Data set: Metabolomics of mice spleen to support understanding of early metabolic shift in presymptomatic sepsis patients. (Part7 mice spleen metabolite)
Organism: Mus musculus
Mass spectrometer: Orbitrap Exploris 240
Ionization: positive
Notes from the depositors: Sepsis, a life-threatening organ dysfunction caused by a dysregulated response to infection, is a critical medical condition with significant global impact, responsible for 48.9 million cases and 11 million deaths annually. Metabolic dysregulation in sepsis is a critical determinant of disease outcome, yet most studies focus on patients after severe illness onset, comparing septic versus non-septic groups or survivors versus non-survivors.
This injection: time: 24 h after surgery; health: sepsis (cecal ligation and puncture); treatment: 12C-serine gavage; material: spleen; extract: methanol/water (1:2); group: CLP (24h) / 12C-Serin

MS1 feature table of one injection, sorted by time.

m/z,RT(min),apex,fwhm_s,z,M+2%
444.318,6.87,8.9e5,3,-,-
652.412,6.87,8.2e5,3,-,-
194.115,6.87,6.5e5,3,-,-
173.117,6.87,5.3e5,4,-,-
326.709,6.87,5.0e5,3,-,-
623.317,6.87,4.9e5,4,3,-
773.907,6.88,2.0e6,3,2,-
773.657,6.88,1.1e6,3,2,-
343.165,6.88,6.4e5,3,-,-
109.101,6.88,4.1e5,9,-,-
619.127,6.88,3.3e5,3,-,-
846.961,6.88,2.8e5,3,-,-
316.166,6.89,1.9e6,3,-,-
352.166,6.89,9.4e5,3,-,-
488.636,6.89,7.0e5,3,3,-
364.224,6.89,5.8e5,4,-,-
619.528,6.89,5.2e5,3,-,-
534.293,6.89,2.8e5,3,-,-
146.117,6.90,2.2e6,2,-,-
267.132,6.90,1.9e6,3,-,-
547.266,6.90,1.7e6,3,1,-
200.128,6.90,1.5e6,3,-,-
274.137,6.90,8.3e5,3,-,-
332.213,6.90,5.7e5,3,-,-
140.107,6.90,4.0e5,3,-,-
411.201,6.90,3.7e5,3,-,-
663.420,6.90,3.5e5,3,-,-
389.218,6.90,3.5e5,3,-,-
727.382,6.90,3.0e5,3,-,-
241.068,6.90,3.0e5,4,-,-
331.163,6.92,1.1e6,3,1,-
564.282,6.92,9.9e5,3,1,-
696.438,6.92,5.5e5,3,-,-
357.236,6.92,4.4e5,3,-,-
548.327,6.92,4.1e5,4,3,-
173.081,6.92,3.8e5,3,-,-
234.134,6.92,3.8e5,3,-,-
348.723,6.92,3.8e5,3,-,-
452.761,6.92,3.1e5,3,-,-
511.347,6.93,2.2e6,3,-,-
283.142,6.93,1.5e6,3,1,-
72.081,6.93,1.1e6,3,-,-
213.160,6.93,9.8e5,3,-,-
589.290,6.93,8.5e5,2,-,-
608.681,6.93,5.5e5,3,3,-
185.165,6.93,4.1e5,3,-,-
373.245,6.93,4.0e5,3,-,-
413.098,6.93,3.7e5,3,-,-
842.630,6.94,6.9e5,2,-,-
842.830,6.94,6.7e5,3,-,-
679.345,6.94,6.1e5,4,1,-
842.428,6.94,6.0e5,2,-,-
865.434,6.94,5.9e5,3,-,-
865.634,6.94,5.3e5,3,-,-
865.834,6.94,4.8e5,3,-,-
701.328,6.94,3.6e5,3,-,-
767.176,6.95,1.4e6,3,-,-
766.925,6.95,1.4e6,3,2,-
613.942,6.95,1.4e6,3,-,-
613.741,6.95,1.4e6,3,-,-
750.862,6.95,1.3e6,3,2,-
276.180,6.95,1.1e6,3,-,-
365.147,6.95,1.0e6,3,-,-
766.674,6.95,9.2e5,3,-,-
613.541,6.95,8.5e5,3,-,-
614.142,6.95,7.4e5,3,-,-
379.249,6.95,5.9e5,3,-,-
500.910,6.95,5.8e5,4,3,-
773.382,6.95,5.3e5,2,-,-
408.251,6.95,5.1e5,3,-,-
614.343,6.95,4.9e5,3,-,-
498.804,6.95,4.7e5,5,2,-
511.786,6.95,4.2e5,3,-,-
227.175,6.95,4.2e5,3,-,-
511.619,6.95,3.8e5,3,-,-
272.197,6.95,3.0e5,3,-,-
607.923,6.96,2.2e6,3,-,-
608.123,6.96,2.1e6,3,-,-
784.905,6.96,2.1e6,3,2,-
607.722,6.96,1.5e6,3,-,-
784.655,6.96,1.2e6,3,2,-
608.324,6.96,1.1e6,3,-,-
765.147,6.96,6.9e5,3,2,-
608.525,6.96,6.2e5,3,-,-
478.266,6.96,5.2e5,3,2,-
294.179,6.96,5.0e5,3,-,-
367.732,6.96,4.8e5,2,-,-
764.897,6.96,4.3e5,3,2,-
773.130,6.96,4.1e5,3,2,-
628.326,6.96,3.5e5,3,-,-
115.075,6.96,3.3e5,13,-,-
330.239,6.96,3.1e5,4,-,-
772.880,6.96,3.0e5,3,-,-
301.152,6.97,2.7e6,3,1,-
713.127,6.97,1.4e6,3,2,-
529.921,6.97,1.1e6,4,3,-
180.102,6.97,9.7e5,3,-,-
712.876,6.97,9.6e5,3,2,-
415.292,6.97,6.1e5,3,-,-
663.880,6.97,4.3e5,3,2,-
